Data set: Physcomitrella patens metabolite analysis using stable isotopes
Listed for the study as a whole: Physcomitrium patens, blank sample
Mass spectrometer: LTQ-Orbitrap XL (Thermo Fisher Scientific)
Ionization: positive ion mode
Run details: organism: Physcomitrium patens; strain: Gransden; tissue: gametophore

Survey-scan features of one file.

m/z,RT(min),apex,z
602.431,49.98,7.9e5,-
607.447,49.98,6.7e5,-
601.427,49.98,5.8e5,-
765.504,49.98,3.7e5,-
767.511,49.98,3.1e5,1
403.234,50.01,5.9e5,1
763.498,50.01,2.8e5,-
172.134,50.05,4.6e5,1
188.129,50.05,2.2e5,-
617.422,50.16,4.4e5,1
338.343,50.24,2.6e5,1
489.229,50.28,2.2e5,1
642.511,50.28,1.4e5,-
644.517,50.28,1.4e5,-
506.256,50.28,1.4e5,1
573.298,50.32,2.1e5,1
643.514,50.32,1.6e5,-
576.298,50.32,1.5e5,1
715.444,50.39,2.7e5,1
553.391,50.39,1.7e5,1
590.470,50.43,3.7e5,-
591.474,50.43,3.0e5,-
361.254,50.43,2.0e5,1
435.349,50.43,1.9e5,1
593.480,50.43,1.5e5,-
581.401,50.47,2.6e5,1
586.457,50.47,2.3e5,-
615.407,50.47,2.2e5,1
592.477,50.47,2.2e5,-
588.464,50.50,4.5e5,-
583.417,50.54,9.4e5,1
589.467,50.54,4.2e5,-
587.460,50.54,3.3e5,-
329.212,50.58,2.5e5,1
726.473,50.78,5.4e5,-
727.470,50.78,4.8e5,1
639.501,50.86,5.6e5,1
818.581,50.86,3.1e5,1
585.432,50.86,2.3e5,-
619.438,50.90,3.7e5,1
349.254,50.90,3.0e5,1
801.554,50.94,2.1e5,1
335.259,50.98,2.0e5,-
839.510,51.02,1.5e5,1
367.265,51.18,6.9e5,1
344.317,51.18,2.6e5,1
592.495,51.18,1.9e5,-
593.498,51.22,1.8e5,-
591.492,51.26,1.9e5,-
567.422,51.30,1.9e5,-
338.285,51.38,2.8e5,1
336.327,51.50,3.6e5,1
427.359,51.54,1.7e5,1
284.296,51.58,1.7e5,1
619.437,51.61,1.1e6,1
601.427,51.61,7.2e5,1
618.429,51.61,2.5e5,-
789.494,51.69,5.2e5,-
751.538,51.73,5.1e5,1
571.474,51.73,2.5e5,1
702.539,51.73,2.1e5,1
733.528,51.73,1.7e5,1
852.623,51.73,1.7e5,1
838.607,51.77,3.4e5,1
835.607,51.77,2.9e5,1
1030.796,51.77,2.0e5,1
337.275,51.80,1.4e5,1
565.406,51.84,1.5e5,1
658.512,51.92,2.1e5,1
796.596,51.92,1.5e5,1
790.498,51.96,2.5e5,-
601.427,52.00,7.4e5,1
375.269,52.07,9.2e5,1
618.429,52.07,4.3e5,-
336.327,52.07,3.6e5,1
617.422,52.11,5.5e5,-
768.565,52.11,4.8e5,1
614.486,52.11,3.1e5,1
482.407,52.23,3.6e5,1
445.369,52.23,3.5e5,1
393.280,52.32,1.1e6,1
570.460,52.32,3.3e5,1
526.433,52.53,3.6e5,1
391.286,52.83,8.5e5,1
438.381,52.88,2.7e5,1
708.514,52.96,1.9e5,1
401.285,53.05,7.7e5,1
394.354,53.05,2.0e5,1
408.370,53.05,1.5e5,1
352.322,53.09,2.2e5,1
617.422,53.13,3.6e5,1
794.580,53.13,1.8e5,1
615.500,53.22,1.5e5,1
750.525,53.35,2.6e5,1
609.300,53.35,2.0e5,-
610.304,53.35,1.8e5,-
764.540,53.35,1.6e5,1
611.307,53.35,1.5e5,-
716.554,53.39,1.7e5,1
672.528,53.57,2.0e5,1
628.502,53.75,2.1e5,1
866.529,53.84,1.6e5,1
601.428,53.84,1.4e5,1
665.516,53.88,3.1e5,1
914.638,53.92,1.6e5,1
865.525,54.03,3.3e5,-
617.422,54.23,4.3e5,1
587.430,54.27,1.1e6,-
585.423,54.27,1.0e6,-
588.434,54.27,8.3e5,-
589.437,54.27,6.1e5,-
590.440,54.27,4.4e5,1
844.596,54.27,4.1e5,1
540.449,54.27,2.3e5,-
592.447,54.27,2.0e5,1
603.425,54.27,1.6e5,-
672.528,54.27,1.6e5,1
496.423,54.33,2.4e5,1
181.123,54.36,2.3e5,1
584.420,54.39,9.9e5,-
615.406,54.39,5.4e5,1
435.291,54.39,2.5e5,1
565.406,54.42,3.7e5,1
601.429,54.45,1.9e5,-
452.396,54.48,2.1e5,1
422.386,54.61,1.4e5,1
584.475,54.64,1.9e5,1
408.370,54.64,1.6e5,1
256.264,54.70,7.9e5,1
584.427,55.17,2.7e5,1
934.659,55.62,2.9e5,1
749.529,55.89,1.8e5,1
587.475,55.89,1.8e5,1
784.567,55.89,1.7e5,1
596.273,56.43,5.0e5,-
593.282,56.43,2.2e5,1
583.420,56.74,8.8e5,1
841.531,56.74,4.0e5,1
782.549,56.74,2.7e5,1
796.565,56.74,1.8e5,1
834.617,56.78,5.6e5,1
825.557,56.78,2.2e5,1
417.373,56.78,1.4e5,-
650.445,56.86,6.2e5,1
651.441,56.86,5.0e5,1
244.193,56.86,4.9e5,1
601.431,56.86,3.5e5,1
228.198,56.86,3.0e5,1
702.477,56.86,2.9e5,-
703.472,56.86,2.2e5,1
765.522,56.86,2.1e5,1
499.331,56.89,1.6e5,-
158.004,56.92,3.3e5,-
141.960,56.92,2.0e5,-
